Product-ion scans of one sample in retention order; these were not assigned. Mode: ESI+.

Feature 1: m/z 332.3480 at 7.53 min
240.2699 100
252.8814 50
91.0547 40
241.2758 16
234.8718 15
245.8786 6

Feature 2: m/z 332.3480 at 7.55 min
240.2689 100
91.0548 42
252.8819 41
241.2706 15
234.8695 12
58.0662 5
293.2112 5
250.8794 4

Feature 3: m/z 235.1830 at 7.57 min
179.1077 100
195.9310 35
154.9056 15
180.1108 14
195.0870 14
177.9209 14
197.9277 11
57.0698 7
136.9313 6
219.1326 5
193.9280 4
175.9173 4
179.0716 4
123.0446 4

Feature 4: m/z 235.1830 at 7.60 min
179.1066 100
195.9310 41
154.9041 20
195.0877 18
197.9292 16
177.9187 11
180.1091 10
138.0696 9
156.9027 7
136.9307 7
57.0690 6
179.0743 6
193.9312 5
179.9234 5
136.8890 4
177.0573 4
152.9011 4
219.2102 3

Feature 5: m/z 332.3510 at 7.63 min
252.8826 100
240.2685 73
91.0543 54
133.0865 30
89.0603 23
234.8717 22
195.1242 17
241.2722 16
293.2085 12
85.1016 10
250.8793 8
249.8787 7
317.2125 7
147.0372 6
177.1105 5
231.8717 5
92.0567 5
137.0607 4

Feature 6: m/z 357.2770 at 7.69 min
319.2268 100
297.2507 78
234.9079 62
234.8728 56
260.0195 49
317.2192 47
136.9332 44

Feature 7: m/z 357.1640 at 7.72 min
205.1151 100
88.0220 73
228.1062 53
236.8520 44
313.0854 40
218.8518 38
280.2630 36
163.1136 35
256.2318 34
315.1360 34
316.9091 34
283.2199 31
343.2217 31
227.1760 31
109.1014 30
183.0602 30
159.0505 29
307.2249 28

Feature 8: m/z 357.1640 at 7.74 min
88.0160 100
236.8493 98
311.3107 78
109.0591 75
100.0774 71
164.9357 69
173.2228 60
171.9931 56
194.1558 56
57.0740 53
136.9288 47
277.0291 47
316.9392 47
227.1483 46
297.3000 44
342.0794 44
304.0556 44
259.0030 43

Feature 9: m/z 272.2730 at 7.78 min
62.0598 100
255.2377 92
256.2339 31
85.1015 29
254.2488 29
193.9221 28
177.1628 27
201.0489 27
136.9343 19
151.9048 19
179.1462 18
97.1016 17
235.1701 16
266.9043 15
232.2126 15
217.0555 14
71.0865 14
81.0751 14

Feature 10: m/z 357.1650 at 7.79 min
319.2275 100
234.9082 63
296.2946 57
181.1224 33
57.0712 33
317.2085 31
91.0540 28
316.1689 28
150.1382 26
136.9308 24
345.1964 24
317.2318 24
343.1290 23
216.1403 23
106.0483 23
109.1025 22
316.1233 21
257.1078 20

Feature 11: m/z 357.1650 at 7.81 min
106.0499 100
319.2175 74
236.8537 40
316.9096 39
317.2084 39
234.9045 37
318.9252 36
310.9817 35
339.3456 31
93.0689 29
104.0690 29
121.0661 27
317.1805 27
319.2556 27
240.2660 26
70.0739 26
123.0863 26
234.8670 25

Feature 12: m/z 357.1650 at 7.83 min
88.0234 100
119.0866 90
319.2213 87
142.9397 83
317.1761 76
317.2188 67
211.2093 63
136.9329 61
236.8627 61
240.2691 60
204.0874 59
317.2003 59
296.3227 58
296.3043 56
218.0509 55
288.0045 53
97.1045 50
316.1647 50

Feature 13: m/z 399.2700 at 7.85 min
199.0744 100
299.1629 46
101.0965 24
357.1486 13
143.0116 10
83.0859 10
300.1628 6
200.0781 6
358.1534 6
57.0701 4

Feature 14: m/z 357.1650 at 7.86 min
319.2244 100
236.8554 99
253.1393 96
296.3012 90
234.8706 52
236.9886 48
297.3069 48
286.2087 48
254.1466 47
278.0177 47
330.2754 43
118.9237 42
298.2493 39
303.2257 37
236.8674 34
241.2668 33
260.8990 33
240.2640 33

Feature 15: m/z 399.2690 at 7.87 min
199.0738 100
299.1620 53
101.0972 22
83.0857 14
143.0105 10
200.0763 10
357.1491 7
300.1654 7
57.0699 6
358.1510 5
243.0974 4

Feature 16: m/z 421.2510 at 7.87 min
321.1440 100
146.9819 31
203.0460 12
322.1501 12
221.0531 11
341.1718 7

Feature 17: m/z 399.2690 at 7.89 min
199.0742 100
299.1614 55
357.1460 31
101.0970 22
83.0860 20
358.1493 17
200.0771 9
300.1660 9
283.2650 8
57.0712 6
129.0541 6
143.0162 6
359.1416 6
296.2951 5
98.9842 5
243.1010 5
143.0056 4
124.9985 3

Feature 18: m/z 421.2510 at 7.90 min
321.1441 100
341.1734 30
146.9820 21
221.0558 17
203.0437 15
343.1263 13
322.1443 12
295.1630 4
341.1460 4
351.2347 3
155.0909 3
221.0676 3

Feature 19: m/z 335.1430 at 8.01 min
252.8801 100
234.8708 53
254.8751 25
236.8650 20
293.2162 15
161.1344 14
279.0602 12
297.2476 10
254.8859 9
261.2193 8
142.9464 8
256.2576 7
277.2011 7
174.9780 7
321.3175 7
173.1414 7
188.9509 7
205.1595 7

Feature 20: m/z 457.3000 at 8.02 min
211.1335 100
129.0557 85
229.1440 75
111.0452 35
83.0863 27
339.1808 18
439.2697 17
141.0910 16
147.0662 14
329.2306 13
212.1371 13
230.1472 11
101.0602 11
193.1230 9
357.1923 7
421.2583 7
130.0593 6
311.2226 5

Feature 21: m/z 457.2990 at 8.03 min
211.1337 100
129.0558 89
229.1438 82
111.0449 39
83.0863 28
439.2698 18
339.1797 17
147.0663 16
329.2325 15
141.0909 15
212.1356 12
101.0602 11
230.1475 10
193.1232 9
421.2563 8
357.1926 8
139.0393 7
311.2224 6

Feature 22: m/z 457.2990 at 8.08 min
211.1332 100
129.0540 66
139.0397 57
229.1435 37
329.2366 20
289.0599 19
111.0431 19
83.0843 17
153.0174 16
141.0929 14
140.0436 13
212.1382 12
376.1737 12
130.0535 12
98.1054 11
418.1917 11
339.1785 10
151.0429 9

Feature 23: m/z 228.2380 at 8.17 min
88.0763 100
116.1104 99
102.0918 97
92.0362 67
74.0607 52
155.1387 49
95.0814 48
148.9084 47
185.1371 46
58.0652 45
168.9829 35
86.0578 33
112.9545 32
172.1207 32
179.1930 31
189.9366 31
187.0344 30
133.0999 29

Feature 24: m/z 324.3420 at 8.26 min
284.2960 100
71.0846 29

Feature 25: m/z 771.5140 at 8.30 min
184.0741 100
756.5516 62
313.2753 15
195.0017 15

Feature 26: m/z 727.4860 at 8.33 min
727.4599 100
727.3273 1

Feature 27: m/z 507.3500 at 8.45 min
371.1625 100
426.1427 65
424.1466 31
372.1611 22
427.1420 19
425.1475 17
383.1167 10
442.1556 8
385.1209 6
304.1893 5

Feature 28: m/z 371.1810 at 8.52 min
268.2628 100
269.2700 52
283.2610 43
328.0831 36
355.0736 29
234.9093 20
355.0886 18
356.0727 16
329.0830 15
266.9992 15
136.9309 14
354.3758 14
259.0630 14
281.0494 12
355.2430 12
111.0443 12
129.0547 12
352.3171 10

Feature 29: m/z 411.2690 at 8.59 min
371.1629 100
372.1636 15
373.1662 4

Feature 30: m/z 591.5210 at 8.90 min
313.2740 100
335.2586 85
261.2209 50
573.4847 42
336.2611 22
314.2754 20
574.4909 20
317.2463 11
243.2113 9
262.2241 8
239.2360 5
173.1339 5
233.2254 3
575.4976 3
123.1164 3
109.1020 3
163.1519 3

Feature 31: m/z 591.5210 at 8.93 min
313.2747 100
335.2578 80
261.2212 57
573.4885 42
314.2771 22
336.2617 18
574.4904 18
317.2459 10
243.2124 10
262.2256 9
163.1503 5
279.2367 3
315.2785 3
239.2381 3
337.2658 3
575.4969 3
109.1035 3

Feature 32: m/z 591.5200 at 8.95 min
313.2739 100
335.2587 76
261.2216 53
573.4868 43
314.2774 20
336.2594 16
574.4906 15
317.2459 11
243.2108 9
262.2253 9
575.4956 5
239.2362 5
173.1346 4
149.1315 3
95.0861 3

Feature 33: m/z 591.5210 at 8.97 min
313.2741 100
335.2586 77
261.2225 56
573.4879 47
314.2769 24
574.4905 20
336.2622 14
262.2263 13
243.2103 11
317.2460 9
95.0857 6
239.2405 5
575.4885 4
81.0700 4
163.1480 3
499.4549 3

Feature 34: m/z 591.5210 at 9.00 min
313.2743 100
335.2578 71
261.2212 47
573.4868 39
314.2768 23
336.2633 20
574.4895 15
262.2252 13
317.2491 12
243.2100 11
95.0868 5
239.2397 5
109.1023 4
337.2684 4
123.1178 3

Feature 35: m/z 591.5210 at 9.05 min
313.2740 100
335.2584 76
261.2210 52
573.4879 49
314.2779 21
574.4927 20
336.2619 17
243.2102 11
262.2254 11
317.2470 11
575.4987 4
337.2672 4
95.0857 4
173.1302 4
279.2335 3
135.1179 3

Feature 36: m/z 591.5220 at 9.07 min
313.2742 100
335.2585 82
261.2220 57
573.4884 40
314.2769 24
574.4913 18
336.2602 18
317.2481 12
243.2140 12
262.2249 9
109.1025 4
239.2362 4
123.1160 4
173.1316 4
318.2531 4
159.1200 4
95.0867 4
149.1339 3

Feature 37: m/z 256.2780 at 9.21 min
136.9307 100
102.0932 99
88.0756 94
57.0704 43
240.2666 37
116.1068 34
71.0852 34

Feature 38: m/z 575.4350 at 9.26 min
536.5756 100
83.0858 71
265.2505 65
95.0850 44
239.2406 43
263.2402 40
111.1243 35
533.4539 31
89.0578 29
140.1495 26
495.0992 26
97.1021 23
179.0960 23
142.9479 21

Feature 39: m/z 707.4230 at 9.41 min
707.3978 100
707.1695 9
707.4871 5
706.5079 2
707.5217 1
707.6182 1

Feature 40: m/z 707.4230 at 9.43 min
707.3965 100
707.4797 4
707.1691 3
706.5167 1

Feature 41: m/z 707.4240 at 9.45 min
707.3979 100
707.4886 6
707.1685 4
706.5020 1
706.5370 1
707.5683 1

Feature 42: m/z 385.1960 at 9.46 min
324.3279 100
105.0678 53
149.0271 35
366.3343 30
367.3392 30
344.1340 29
247.2447 28
368.3100 21
368.3327 20
326.9562 20
167.0346 20
205.2067 19
106.0743 18
135.0797 18
102.0657 17
149.0943 17

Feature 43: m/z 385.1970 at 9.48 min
324.3228 100
367.3373 52
105.0714 49
325.3293 46
164.9326 38
149.0248 36
368.3823 34
366.3387 32
296.3214 29
135.1209 28
221.1119 28
109.0997 28
187.1505 28
281.0522 28
350.3104 26

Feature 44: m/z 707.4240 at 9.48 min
707.3982 100
707.4863 8
706.5211 4
707.1695 4
707.5259 3
706.4877 1
707.5944 1
707.3149 1

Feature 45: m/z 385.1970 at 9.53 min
324.3307 100
324.3125 76
105.0676 41
368.3867 38
366.3387 37
343.1250 36
109.1005 35
153.0474 34
95.0854 31
69.0716 30

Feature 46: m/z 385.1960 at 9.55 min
324.3233 100
105.0712 51
343.1295 47
325.3280 46
164.9362 36
149.0246 34
165.1577 32
83.0844 26
100.0708 26
348.3056 25
283.2669 25
371.2978 24
344.1282 20
277.2510 19
113.0631 18
85.1054 18

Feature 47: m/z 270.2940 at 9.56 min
158.1547 100
71.0863 17
159.1583 9
57.0693 3

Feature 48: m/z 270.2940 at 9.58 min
158.1546 100
71.0857 15
159.1572 13
57.0698 4

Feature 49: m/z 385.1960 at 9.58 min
324.3226 100
350.3854 55
324.3385 50
124.9337 40
105.0695 39
347.2518 37
247.2436 37
325.3255 36
56.0445 36
164.9317 36
368.3846 31
343.1212 30
109.1005 29
344.2914 28
147.0678 27
345.2372 26
122.1048 26
343.1407 25

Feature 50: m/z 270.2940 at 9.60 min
158.1548 100
159.1575 13
71.0865 12
62.0609 3

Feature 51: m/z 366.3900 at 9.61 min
284.2951 100
285.3008 21
324.3228 4
199.9697 3

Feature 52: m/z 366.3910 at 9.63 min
284.2945 100
285.2993 21
324.3260 4

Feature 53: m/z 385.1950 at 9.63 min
324.3227 100
368.3900 68
164.9263 60
83.0848 57
164.9373 51
325.3280 43
105.0723 36
296.1523 36
367.2194 36
285.2603 35
343.1412 32
149.0477 31

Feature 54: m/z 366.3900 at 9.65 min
284.2946 100
285.2987 22

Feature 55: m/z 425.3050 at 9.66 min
385.1784 100
386.1814 23
365.1960 10
315.1223 6
301.1419 5
387.1807 5

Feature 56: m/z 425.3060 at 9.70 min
385.1788 100
386.1797 18
315.1203 8
301.1403 6
387.1791 6
365.1878 6

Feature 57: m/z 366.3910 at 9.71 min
284.2952 100
285.2981 19
324.3256 7

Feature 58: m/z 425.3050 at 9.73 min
385.1784 100
386.1813 23
365.1931 11
387.1797 8
315.1204 6
343.1302 4

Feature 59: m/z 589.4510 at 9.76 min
533.2520 100
313.2740 66
335.2581 62
527.1213 52
261.2206 48
371.1619 21
573.4863 20

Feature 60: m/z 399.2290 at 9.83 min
156.1396 100
243.0715 46
199.0738 45
357.1466 37
283.2653 34
299.1608 24
300.1419 24
311.2951 24
57.0694 23
358.1510 23
296.2921 23

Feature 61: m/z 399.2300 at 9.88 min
199.0742 100
283.2603 98
357.1478 60
156.1394 54
299.1609 53
311.2947 44
296.2903 43
358.1492 40
180.9039 34
101.0980 32
243.0741 31
300.1314 30
57.0694 29
185.0788 25
300.8611 21
282.8520 21
83.0865 20
382.4109 20

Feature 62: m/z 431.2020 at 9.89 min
243.0756 100
244.0788 87
393.2932 75
367.2388 66
149.0236 47
311.2973 42
85.1020 41
156.1389 38
355.2784 38
321.1404 34
210.0928 29
71.0861 28
332.1100 23
133.0867 19
211.0985 15
245.0839 15

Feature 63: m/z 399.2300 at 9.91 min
283.2657 100
357.1497 90
199.0729 83
156.1390 64
311.2918 55
299.1615 52
358.1525 46
296.2938 43
57.0700 38
101.0970 27
83.0859 25
171.1366 24
164.9326 23
300.1434 22
180.9043 19
359.1486 17
243.0735 17
315.1592 15

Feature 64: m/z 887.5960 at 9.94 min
609.2711 100
591.2604 94
592.2636 41
869.5591 40
610.2730 36
870.5590 31
608.2604 20
593.2647 10
871.5643 9
611.2697 9
575.2667 8
607.2569 7
548.2390 3

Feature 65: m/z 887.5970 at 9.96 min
609.2703 100
591.2592 98
869.5560 45
592.2629 42
610.2736 38
870.5590 29
608.2573 22
611.2795 11
871.5596 9
575.2639 8
607.2559 7
593.2667 7
548.2401 4
791.4844 3

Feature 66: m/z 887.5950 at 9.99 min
609.2696 100
591.2597 97
869.5565 44
592.2634 41
610.2725 34
870.5604 28
608.2575 23
611.2753 11
593.2642 10
871.5667 9
575.2620 7
607.2534 7
576.2675 4
548.2338 3

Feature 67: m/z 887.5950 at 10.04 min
609.2707 100
591.2599 89
869.5555 41
610.2735 35
592.2617 31
870.5626 26
608.2587 20
611.2766 9
593.2643 9
871.5614 7
575.2641 6
607.2564 5
791.4717 3

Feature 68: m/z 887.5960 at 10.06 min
609.2711 100
591.2609 94
592.2642 42
610.2726 41
869.5568 38
870.5583 24
608.2591 23
593.2692 12
871.5677 8
611.2690 8
575.2643 8
607.2550 6
791.4830 5
548.2349 3

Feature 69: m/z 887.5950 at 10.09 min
609.2693 100
591.2600 92
869.5560 45
610.2726 42
592.2622 40
870.5573 28
608.2600 23
593.2615 11
871.5645 9
611.2730 8
607.2521 6
575.2650 5
594.2420 3
872.5698 3

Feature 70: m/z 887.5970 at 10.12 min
591.2592 100
609.2690 96
869.5577 45
610.2745 42
592.2629 40
870.5575 28
608.2593 22
611.2733 10
871.5687 10
593.2670 9
575.2565 8
607.2513 6
576.2686 5
549.2518 3
858.5620 3

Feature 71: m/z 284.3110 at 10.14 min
88.0769 100
164.9295 51
102.0918 51
268.9778 50
74.0592 28

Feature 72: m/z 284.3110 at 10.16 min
268.9783 100
102.0921 75
88.0767 69
164.9300 68

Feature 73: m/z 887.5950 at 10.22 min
609.2693 100
591.2598 88
610.2711 38
869.5577 37
592.2628 34
870.5566 24
608.2585 20
607.2534 9
611.2715 7
871.5646 7
575.2662 5
593.2731 5
593.2438 5
548.2377 4

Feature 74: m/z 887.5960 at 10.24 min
609.2704 100
591.2607 94
869.5562 43
592.2617 39
610.2725 38
870.5601 31
608.2595 28
593.2654 10
607.2500 8
871.5577 8
611.2725 8
575.2637 5
549.2433 4
548.2404 3
885.5514 3

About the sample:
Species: Camellia sinensis
Material: green tea
Project: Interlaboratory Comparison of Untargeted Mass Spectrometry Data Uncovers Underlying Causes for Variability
